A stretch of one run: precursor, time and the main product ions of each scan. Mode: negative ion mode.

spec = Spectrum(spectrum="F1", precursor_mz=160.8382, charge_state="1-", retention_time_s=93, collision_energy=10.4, moz=[118.0193, 134.9985, 142.9910, 143.8473, 160.8393], int=[10, 28, 39, 13, 100])

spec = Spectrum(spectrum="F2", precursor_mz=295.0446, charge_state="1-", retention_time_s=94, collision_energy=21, moz=[111.0008, 118.9252, 162.8343, 170.8806, 176.8823, 178.0416, 204.9818, 207.0778, 232.8839, 235.0695, 236.8400, 237.0854, 238.0887, 239.0490, 239.0838, 248.9507], int=[1, 2, 2, 2, 2, 1, 1, 2, 1, 1, 1, 100, 9, 2, 2, 2])

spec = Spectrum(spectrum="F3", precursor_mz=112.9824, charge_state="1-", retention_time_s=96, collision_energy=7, moz=[112.0408, 112.9646, 112.9817], int=[73, 100, 55])

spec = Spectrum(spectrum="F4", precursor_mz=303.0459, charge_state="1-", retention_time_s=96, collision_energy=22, moz=[100.9847, 116.0307, 116.0465, 128.8894, 130.8763, 142.0616, 150.8575, 170.8441, 183.0851, 201.0988, 203.0778, 204.0538, 204.0809, 208.9624, 214.9233, 216.9035, 217.8995, 223.0905, 234.9138, 237.0899, 245.0489, 245.0887], int=[11, 53, 29, 15, 9, 8, 11, 8, 7, 18, 100, 9, 20, 7, 8, 7, 10, 6, 6, 8, 15, 95])

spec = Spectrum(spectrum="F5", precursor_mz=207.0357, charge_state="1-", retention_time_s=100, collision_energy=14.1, moz=[105.0139, 106.0181, 106.0349, 106.8981, 116.9933, 125.8465, 125.8622, 125.8711, 127.8441, 127.8665, 132.0300, 140.9812, 141.9896, 145.9289, 150.8533, 154.9081, 162.8078, 162.8286, 171.0008, 172.9187, 190.8881, 192.8707], int=[17, 50, 26, 42, 46, 31, 16, 100, 18, 85, 60, 24, 27, 27, 26, 64, 19, 24, 29, 55, 53, 46])

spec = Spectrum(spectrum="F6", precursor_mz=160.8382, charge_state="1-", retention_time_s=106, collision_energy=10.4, moz=[118.0193, 118.9908, 160.8380], int=[7, 5, 100])

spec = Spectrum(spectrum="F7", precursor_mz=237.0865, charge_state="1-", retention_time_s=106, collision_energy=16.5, moz=[100.9994, 106.9773, 110.9049, 116.8482, 130.9917, 135.9920, 138.9402, 144.8457, 169.9032, 176.9081, 180.1019, 194.0577, 200.9271, 207.0752, 209.0729, 216.9498, 218.8617, 218.8978, 220.8412, 221.8414, 235.0632, 237.0861], int=[2, 8, 1, 1, 1, 3, 2, 2, 1, 3, 4, 1, 1, 3, 2, 4, 1, 1, 4, 1, 2, 100])

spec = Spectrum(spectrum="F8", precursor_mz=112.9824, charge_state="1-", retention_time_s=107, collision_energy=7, moz=[112.9798], int=[100])

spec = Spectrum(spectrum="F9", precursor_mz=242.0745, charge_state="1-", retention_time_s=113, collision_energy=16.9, moz=[112.9017, 116.0316, 123.0036, 142.0433, 142.0640, 152.9919, 154.9986, 159.0660, 161.9559, 162.8916, 163.0705, 165.0878, 167.0649, 168.0123, 168.0396, 195.9729, 203.0598, 203.0767, 203.9694, 204.9200, 224.9930, 242.0740], int=[8, 27, 7, 11, 6, 51, 5, 8, 11, 7, 7, 18, 7, 30, 100, 7, 12, 23, 8, 5, 9, 26])

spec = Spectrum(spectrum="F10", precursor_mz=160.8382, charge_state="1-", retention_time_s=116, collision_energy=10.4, moz=[118.0221, 119.0285, 119.0428, 143.8378, 160.8368], int=[25, 8, 4, 8, 100])

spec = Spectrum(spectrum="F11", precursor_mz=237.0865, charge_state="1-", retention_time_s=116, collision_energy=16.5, moz=[104.1083, 104.9928, 106.9697, 130.0847, 133.0562, 136.0043, 149.9053, 154.9037, 156.9346, 158.0317, 163.8803, 170.8813, 192.8851, 193.0631, 201.8333, 201.9154, 202.8567, 205.0596, 207.0597, 218.9079, 235.0715, 237.0862], int=[1, 3, 8, 4, 5, 1, 1, 2, 1, 2, 2, 7, 3, 7, 2, 3, 2, 3, 1, 1, 2, 100])

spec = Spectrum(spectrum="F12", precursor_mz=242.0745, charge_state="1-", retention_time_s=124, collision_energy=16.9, moz=[116.0492, 142.0433, 142.0604, 147.0035, 152.9915, 153.9955, 162.9411, 163.0705, 165.0905, 168.0372, 169.0161, 169.0445, 171.0005, 177.8553, 183.0179, 186.8524, 187.9601, 198.0209, 199.0854, 203.0700, 208.9622, 242.0716], int=[13, 6, 4, 5, 16, 11, 5, 6, 12, 100, 8, 24, 11, 2, 9, 5, 4, 4, 1, 6, 16, 38])

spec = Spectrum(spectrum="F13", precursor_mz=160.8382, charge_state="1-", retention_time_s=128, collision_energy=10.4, moz=[119.0323, 160.8405], int=[39, 100])

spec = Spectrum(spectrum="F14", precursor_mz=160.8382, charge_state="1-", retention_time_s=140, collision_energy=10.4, moz=[118.0230, 160.8387], int=[9, 100])

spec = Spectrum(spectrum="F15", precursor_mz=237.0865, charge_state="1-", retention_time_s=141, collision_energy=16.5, moz=[106.9595, 106.9784, 130.8985, 136.0004, 142.9953, 149.8712, 154.8961, 154.9868, 156.9493, 159.0142, 170.8439, 189.9820, 193.0658, 198.8781, 202.8125, 202.9155, 207.0690, 208.0727, 216.9674, 222.8027, 222.8390, 237.0856], int=[13, 8, 8, 7, 5, 5, 7, 4, 7, 4, 6, 8, 6, 5, 6, 9, 5, 4, 7, 4, 4, 100])

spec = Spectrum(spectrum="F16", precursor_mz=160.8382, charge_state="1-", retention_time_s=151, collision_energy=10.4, moz=[118.0117, 160.8375], int=[4, 100])

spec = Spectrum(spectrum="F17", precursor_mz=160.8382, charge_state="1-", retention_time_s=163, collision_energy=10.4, moz=[118.0269, 120.9291, 149.0329, 160.8379], int=[24, 12, 23, 100])

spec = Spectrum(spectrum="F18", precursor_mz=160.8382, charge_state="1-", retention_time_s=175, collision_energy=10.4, moz=[118.0308, 119.0122, 125.8434, 160.8392], int=[3, 5, 24, 100])

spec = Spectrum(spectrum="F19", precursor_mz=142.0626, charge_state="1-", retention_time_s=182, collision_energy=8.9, moz=[109.8988, 114.9954, 116.0463, 142.0605], int=[3, 4, 25, 100])

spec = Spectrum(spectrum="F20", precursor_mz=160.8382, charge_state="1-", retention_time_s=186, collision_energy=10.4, moz=[118.0284, 119.0086, 142.9746, 160.8397], int=[33, 11, 13, 100])

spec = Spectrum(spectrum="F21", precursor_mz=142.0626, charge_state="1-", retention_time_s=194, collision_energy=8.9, moz=[102.0297, 112.8939, 116.0467, 126.0149, 142.0627], int=[9, 6, 13, 18, 100])

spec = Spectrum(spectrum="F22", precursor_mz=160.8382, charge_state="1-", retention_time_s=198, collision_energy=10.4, moz=[118.0158, 118.9022, 139.1082, 160.8379], int=[7, 7, 7, 100])

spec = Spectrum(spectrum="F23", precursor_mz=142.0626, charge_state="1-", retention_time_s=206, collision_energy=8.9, moz=[116.0417, 117.0491, 140.0360, 142.0630], int=[9, 1, 4, 100])

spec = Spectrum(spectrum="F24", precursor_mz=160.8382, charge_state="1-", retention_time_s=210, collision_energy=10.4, moz=[103.0332, 160.8349], int=[32, 100])

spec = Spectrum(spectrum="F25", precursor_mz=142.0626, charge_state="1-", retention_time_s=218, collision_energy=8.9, moz=[116.0474, 142.0618], int=[25, 100])

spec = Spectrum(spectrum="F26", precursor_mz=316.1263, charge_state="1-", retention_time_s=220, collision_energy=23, moz=[107.9949, 115.0243, 116.9738, 117.0115, 117.0427, 140.9705, 142.9786, 144.8423, 150.9596, 166.9745, 172.9809, 177.0759, 178.0833, 192.9880, 206.1118, 208.9158, 220.9479, 229.0144, 254.9582, 288.0959, 298.9913, 316.1274], int=[100, 10, 8, 9, 28, 10, 12, 8, 10, 14, 16, 10, 34, 11, 9, 15, 13, 17, 20, 44, 10, 33])

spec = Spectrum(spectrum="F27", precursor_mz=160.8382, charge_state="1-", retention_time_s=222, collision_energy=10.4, moz=[110.4623, 118.0195, 160.8385], int=[6, 28, 100])

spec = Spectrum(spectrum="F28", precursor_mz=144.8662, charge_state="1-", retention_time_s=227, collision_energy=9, moz=[100.9556, 117.0181, 129.0416, 144.8666], int=[38, 56, 16, 100])

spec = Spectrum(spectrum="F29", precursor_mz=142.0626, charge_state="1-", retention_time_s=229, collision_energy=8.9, moz=[114.0286, 116.0230, 116.0423, 123.8934, 140.0459, 142.0615], int=[4, 4, 6, 2, 4, 100])

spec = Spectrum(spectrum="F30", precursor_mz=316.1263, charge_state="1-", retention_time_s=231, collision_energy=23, moz=[107.9558, 107.9945, 109.0030, 144.8900, 162.8324, 177.0669, 178.0815, 179.0838, 191.0133, 203.8150, 206.1030, 207.1044, 230.0265, 261.7912, 266.9666, 273.0257, 288.0128, 288.0596, 288.0947, 289.1021, 295.9729, 316.1250], int=[5, 100, 23, 7, 10, 12, 15, 16, 6, 7, 5, 9, 6, 7, 7, 5, 15, 9, 21, 6, 5, 33])

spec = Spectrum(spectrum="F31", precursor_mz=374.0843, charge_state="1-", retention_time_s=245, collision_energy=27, moz=[107.9952, 109.0013, 123.0409, 145.0555, 171.0554, 177.0834, 178.0694, 178.0836, 206.1113, 229.0217, 238.9821, 240.0002, 245.8244, 252.9884, 264.9875, 288.0917, 293.0112, 293.8984, 314.9649, 316.1257, 317.0698, 317.1245], int=[100, 11, 4, 8, 5, 4, 13, 8, 4, 4, 5, 4, 5, 4, 4, 26, 5, 6, 4, 63, 4, 10])

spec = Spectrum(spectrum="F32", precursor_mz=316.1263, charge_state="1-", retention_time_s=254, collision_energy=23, moz=[107.9948, 109.0017, 134.0019, 137.0011, 149.0281, 150.0155, 162.0774, 177.0737, 178.0509, 178.0816, 179.0553, 200.9666, 201.9619, 229.0199, 241.9144, 244.0321, 288.0359, 288.0945, 289.0423, 289.0712, 289.1003, 316.1262], int=[100, 10, 5, 4, 4, 4, 3, 13, 4, 16, 4, 2, 3, 5, 2, 7, 6, 28, 6, 3, 4, 18])

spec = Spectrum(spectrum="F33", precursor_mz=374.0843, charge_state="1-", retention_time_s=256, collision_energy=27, moz=[107.9947, 108.9991, 123.0074, 138.9072, 141.8667, 177.0758, 178.0684, 178.0822, 197.9870, 200.9871, 207.0861, 213.0286, 228.9914, 230.0175, 243.9819, 251.0176, 288.0930, 289.0994, 316.1255, 317.0768, 317.1302, 328.9464], int=[100, 8, 4, 5, 5, 7, 7, 8, 5, 8, 4, 4, 5, 4, 6, 6, 29, 7, 80, 5, 33, 6])

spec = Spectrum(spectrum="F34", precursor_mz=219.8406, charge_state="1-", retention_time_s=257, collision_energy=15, moz=[116.9923, 138.9359, 141.8492, 141.8663, 147.8764, 148.8993, 149.8932, 166.8447, 166.8631, 168.8520, 177.8177, 184.8726, 184.9506, 185.8485, 185.8708, 201.8311, 202.8064, 202.8310, 203.8264, 204.8255, 205.8031, 219.8417], int=[6, 6, 12, 28, 6, 5, 17, 12, 64, 17, 8, 15, 5, 14, 48, 100, 5, 12, 60, 16, 8, 23])

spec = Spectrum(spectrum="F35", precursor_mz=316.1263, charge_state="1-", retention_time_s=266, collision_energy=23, moz=[107.9697, 107.9946, 108.9961, 162.8122, 165.9820, 166.0588, 166.1480, 177.0781, 178.0603, 178.0836, 179.0611, 203.1082, 206.1141, 212.9981, 213.0242, 229.0264, 230.0242, 253.0272, 266.9438, 288.0849, 289.0645, 316.1265], int=[19, 100, 21, 4, 6, 8, 5, 8, 26, 66, 7, 6, 7, 8, 12, 15, 6, 6, 4, 23, 5, 23])

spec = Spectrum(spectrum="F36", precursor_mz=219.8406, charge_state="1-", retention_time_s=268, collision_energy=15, moz=[124.9591, 136.9359, 141.8629, 149.8968, 154.9697, 154.9898, 166.8615, 167.8620, 168.8383, 168.8590, 174.9241, 177.8134, 177.8411, 184.8671, 185.8681, 201.8301, 202.8317, 203.7829, 203.8084, 203.8274, 205.8235, 219.8410], int=[9, 7, 22, 8, 7, 13, 70, 15, 7, 23, 7, 6, 21, 7, 24, 100, 26, 11, 34, 66, 8, 16])

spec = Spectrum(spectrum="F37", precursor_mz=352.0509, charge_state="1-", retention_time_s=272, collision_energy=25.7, moz=[146.9786, 146.9962, 162.9921, 194.9997, 195.0367, 196.0401, 213.9933, 214.9732, 215.0053, 216.0049, 216.9599, 216.9830, 216.9990, 266.9814, 273.1530, 274.9726, 289.0635, 294.1557, 303.0421, 304.0059, 313.8593, 320.0232], int=[9, 21, 8, 5, 6, 3, 28, 10, 100, 10, 4, 6, 6, 12, 4, 4, 5, 4, 13, 3, 7, 3])

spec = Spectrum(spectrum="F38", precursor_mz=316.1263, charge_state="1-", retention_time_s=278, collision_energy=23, moz=[107.9952, 108.9991, 109.0610, 110.9973, 123.0390, 127.8579, 128.9872, 143.0680, 147.0783, 148.0397, 203.8049, 204.9649, 212.9931, 228.9841, 243.9544, 250.9660, 256.9784, 258.1660, 272.0147, 281.9468, 290.0782, 290.9388], int=[100, 25, 22, 18, 20, 29, 16, 20, 36, 17, 17, 16, 16, 23, 25, 24, 43, 18, 16, 17, 20, 18])

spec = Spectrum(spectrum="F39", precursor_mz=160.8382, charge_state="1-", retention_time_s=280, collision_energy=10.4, moz=[116.9060, 116.9254, 118.0244, 118.9221, 126.9315, 160.8374], int=[5, 15, 14, 18, 11, 100])

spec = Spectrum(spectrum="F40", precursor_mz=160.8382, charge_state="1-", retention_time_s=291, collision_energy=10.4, moz=[118.0078, 119.0014, 119.0428, 142.9209, 142.9869, 160.8384], int=[18, 29, 14, 14, 14, 100])

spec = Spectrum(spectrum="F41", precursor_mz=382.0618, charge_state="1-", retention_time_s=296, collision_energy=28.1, moz=[102.0209, 113.0093, 115.0251, 135.0110, 141.0076, 147.0168, 161.0109, 161.9561, 161.9861, 162.0188, 163.0156, 178.0137, 178.9899, 182.0250, 209.9846, 210.9904, 229.9920, 230.9937, 231.9569, 231.9897, 355.1559], int=[1, 2, 1, 1, 1, 2, 12, 1, 3, 11, 2, 4, 3, 1, 10, 2, 100, 12, 1, 7, 2])

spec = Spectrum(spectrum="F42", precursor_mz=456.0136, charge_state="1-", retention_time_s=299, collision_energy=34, moz=[105.0196, 114.0170, 182.0256, 183.0273, 184.0313, 195.0040, 197.0486, 198.0209, 209.9836, 218.9520, 229.9817, 229.9950, 230.9987, 245.9868, 304.0498, 368.9712, 398.0560], int=[2, 3, 100, 13, 1, 1, 2, 1, 1, 1, 1, 2, 2, 6, 1, 1, 8])

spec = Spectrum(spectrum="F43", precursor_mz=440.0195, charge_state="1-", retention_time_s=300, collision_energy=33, moz=[161.0116, 162.0183, 209.9836, 229.9916, 230.9957, 231.9883], int=[3, 3, 3, 100, 8, 4])

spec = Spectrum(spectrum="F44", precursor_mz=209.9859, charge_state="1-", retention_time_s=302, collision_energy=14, moz=[113.0018, 113.0122, 114.0148, 115.0265, 127.8659, 130.0251, 133.0660, 136.9141, 141.0025, 142.0082, 160.9752, 161.0120, 162.0148, 162.9698, 163.0190, 174.8634, 174.8930, 174.9145, 178.0153, 179.0173, 189.9803, 209.9855], int=[9, 9, 8, 8, 4, 5, 4, 4, 19, 4, 7, 100, 44, 3, 4, 4, 4, 4, 12, 8, 7, 55])

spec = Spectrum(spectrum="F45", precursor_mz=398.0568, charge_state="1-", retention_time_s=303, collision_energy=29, moz=[114.0191, 115.0244, 182.0259, 182.0979, 183.0292, 197.0472, 304.0448], int=[8, 1, 100, 1, 5, 1, 1])

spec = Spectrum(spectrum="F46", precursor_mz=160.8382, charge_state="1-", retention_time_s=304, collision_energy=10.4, moz=[113.0118, 114.0027, 114.0217, 116.8942, 116.9101, 116.9285, 118.0155, 118.8909, 130.0211, 141.0056, 141.9895, 142.0088, 160.8410], int=[100, 7, 21, 6, 9, 6, 4, 3, 2, 93, 11, 23, 31])

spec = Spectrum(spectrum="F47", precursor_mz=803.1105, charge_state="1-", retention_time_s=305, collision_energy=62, moz=[114.0022, 114.0179, 115.0239, 135.0078, 161.0102, 161.9846, 162.0201, 178.9860, 182.0253, 183.0047, 183.0287, 209.9854, 229.9917, 230.9876, 231.9481, 231.9838, 245.9641, 245.9861, 304.0434, 333.8396, 398.0567, 399.0574], int=[2, 4, 1, 1, 3, 1, 5, 1, 100, 3, 10, 4, 49, 5, 1, 2, 2, 3, 1, 1, 6, 2])

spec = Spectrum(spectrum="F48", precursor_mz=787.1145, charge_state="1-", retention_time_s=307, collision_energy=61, moz=[129.9894, 144.1259, 161.0107, 161.9852, 162.0195, 178.0146, 178.9846, 182.0255, 209.9409, 209.9848, 211.9772, 229.9913, 230.1941, 230.9497, 230.9732, 230.9955, 231.9669, 231.9897, 309.0188, 331.0022, 419.0122], int=[1, 1, 9, 2, 8, 1, 1, 1, 1, 5, 1, 100, 1, 2, 5, 14, 1, 8, 2, 2, 2])

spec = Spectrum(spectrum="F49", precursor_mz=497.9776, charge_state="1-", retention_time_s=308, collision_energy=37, moz=[111.9957, 112.9814, 113.0124, 116.9172, 132.9892, 161.0093, 161.9858, 162.0208, 209.9859, 213.8935, 213.9967, 225.9964, 228.9839, 229.9922, 230.9965, 231.9918, 232.9906, 278.9547, 287.9661, 303.9636, 305.9139, 322.9790], int=[1, 2, 1, 2, 1, 3, 1, 7, 12, 1, 2, 1, 2, 100, 14, 1, 2, 2, 2, 1, 2, 1])

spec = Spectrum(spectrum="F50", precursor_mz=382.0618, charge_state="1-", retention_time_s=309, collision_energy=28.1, moz=[116.0308, 141.0064, 160.9982, 161.0128, 161.9882, 162.0164, 178.0130, 178.9894, 182.0229, 209.9839, 229.9928, 230.9913, 231.9911], int=[1, 2, 4, 12, 4, 11, 1, 4, 1, 8, 100, 6, 5])

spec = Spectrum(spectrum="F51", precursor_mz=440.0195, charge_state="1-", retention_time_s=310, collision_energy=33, moz=[161.0116, 161.9848, 162.0193, 209.9862, 229.9923, 230.9933, 231.9868], int=[4, 1, 3, 6, 100, 7, 3])

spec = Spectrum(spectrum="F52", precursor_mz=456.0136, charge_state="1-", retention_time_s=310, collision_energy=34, moz=[114.0210, 136.0409, 162.0164, 181.0187, 182.0261, 183.0286, 184.0240, 186.8783, 197.0507, 229.9481, 229.9923, 246.9840, 247.0041, 275.0038, 287.0230, 319.0685, 398.0561, 399.0290, 399.0598], int=[5, 1, 2, 2, 100, 16, 1, 1, 2, 1, 14, 3, 1, 1, 1, 1, 6, 1, 2])

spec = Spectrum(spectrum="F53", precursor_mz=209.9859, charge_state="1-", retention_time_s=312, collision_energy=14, moz=[102.0114, 105.9723, 114.0133, 115.0260, 121.8554, 127.8584, 133.9817, 140.9791, 141.0024, 144.8541, 152.9736, 158.0011, 161.0105, 161.9770, 161.9872, 162.0162, 162.9825, 164.8311, 178.0182, 181.9947, 189.9802, 209.9857], int=[5, 4, 5, 12, 6, 4, 6, 5, 15, 4, 7, 4, 100, 13, 28, 52, 8, 4, 7, 6, 6, 88])

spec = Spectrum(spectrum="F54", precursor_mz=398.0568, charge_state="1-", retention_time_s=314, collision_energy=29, moz=[105.0184, 113.0128, 114.0192, 115.0164, 132.0280, 162.0092, 181.0201, 182.0251, 183.0271, 183.9813, 197.0485, 198.0196, 284.0084, 304.0456], int=[1, 2, 7, 2, 3, 2, 3, 100, 10, 1, 2, 1, 1, 2])

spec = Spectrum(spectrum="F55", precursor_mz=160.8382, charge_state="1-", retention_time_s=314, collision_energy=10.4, moz=[112.0040, 112.9904, 113.0125, 114.0173, 115.0275, 118.9897, 140.9778, 141.0049, 141.0329, 142.0092], int=[16, 16, 58, 100, 10, 6, 19, 59, 4, 32])

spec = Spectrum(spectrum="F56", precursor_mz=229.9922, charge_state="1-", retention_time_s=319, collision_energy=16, moz=[113.0108, 114.0196, 115.0220, 119.0166, 141.0078, 142.0170, 146.9986, 147.0163, 161.0123, 161.9721, 161.9863, 162.0156, 162.9815, 163.0243, 163.9632, 178.0138, 178.9890, 209.9603, 209.9877, 210.9881, 211.0124, 229.9928], int=[6, 7, 5, 6, 4, 3, 7, 5, 100, 14, 31, 26, 6, 3, 4, 8, 10, 4, 22, 3, 5, 49])

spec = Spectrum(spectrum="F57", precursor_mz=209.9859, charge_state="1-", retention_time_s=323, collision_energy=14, moz=[104.9976, 115.0203, 127.8630, 128.9913, 129.8640, 133.0480, 136.9843, 138.9373, 140.9638, 141.0075, 144.9849, 149.8836, 151.8904, 152.0234, 161.0113, 161.9875, 162.0196, 164.0320, 164.8322, 178.0159, 192.9045, 209.9858], int=[12, 25, 14, 16, 16, 11, 10, 18, 15, 69, 12, 11, 12, 13, 79, 29, 47, 10, 22, 37, 15, 100])

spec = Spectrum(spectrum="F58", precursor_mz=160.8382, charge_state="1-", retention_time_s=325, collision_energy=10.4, moz=[113.0050, 113.9983, 114.0202, 118.0145, 118.0270, 141.0042, 141.9984, 142.9882, 145.8631, 145.8872, 160.8380], int=[18, 3, 27, 29, 15, 30, 18, 18, 3, 17, 100])

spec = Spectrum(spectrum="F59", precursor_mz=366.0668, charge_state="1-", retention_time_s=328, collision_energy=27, moz=[142.9413, 145.9905, 162.9935, 163.9962, 173.9576, 173.9839, 174.0941, 178.0164, 193.9872, 197.1153, 203.0112, 213.9970, 215.0002, 215.9960, 216.9853, 228.9635, 228.9851, 240.9837, 250.0614, 304.0442, 318.9697, 335.9700], int=[2, 5, 17, 2, 2, 3, 3, 2, 7, 2, 2, 100, 9, 8, 2, 2, 2, 3, 2, 2, 2, 2])

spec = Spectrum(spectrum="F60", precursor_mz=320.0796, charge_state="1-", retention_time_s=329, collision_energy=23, moz=[165.0930, 176.0369, 185.0968, 192.9915, 196.0419, 213.0821, 254.0509, 254.9321, 256.0469, 257.0454, 268.0495, 269.0497, 276.0547, 277.0453, 279.0605, 285.0437, 288.0541, 289.0568, 302.9809, 305.0570, 306.0595, 320.0798], int=[4, 4, 4, 4, 7, 6, 13, 4, 5, 5, 9, 8, 7, 5, 4, 7, 45, 8, 4, 100, 19, 12])

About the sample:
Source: Homo sapiens
Instrument: Agilent 6550 QTOF
Sample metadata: material: follicular fluid; method: RPLC negative mode; clinical group: unexplained infertility; sample source: Follicular fluid; fertility status: UI
Dataset: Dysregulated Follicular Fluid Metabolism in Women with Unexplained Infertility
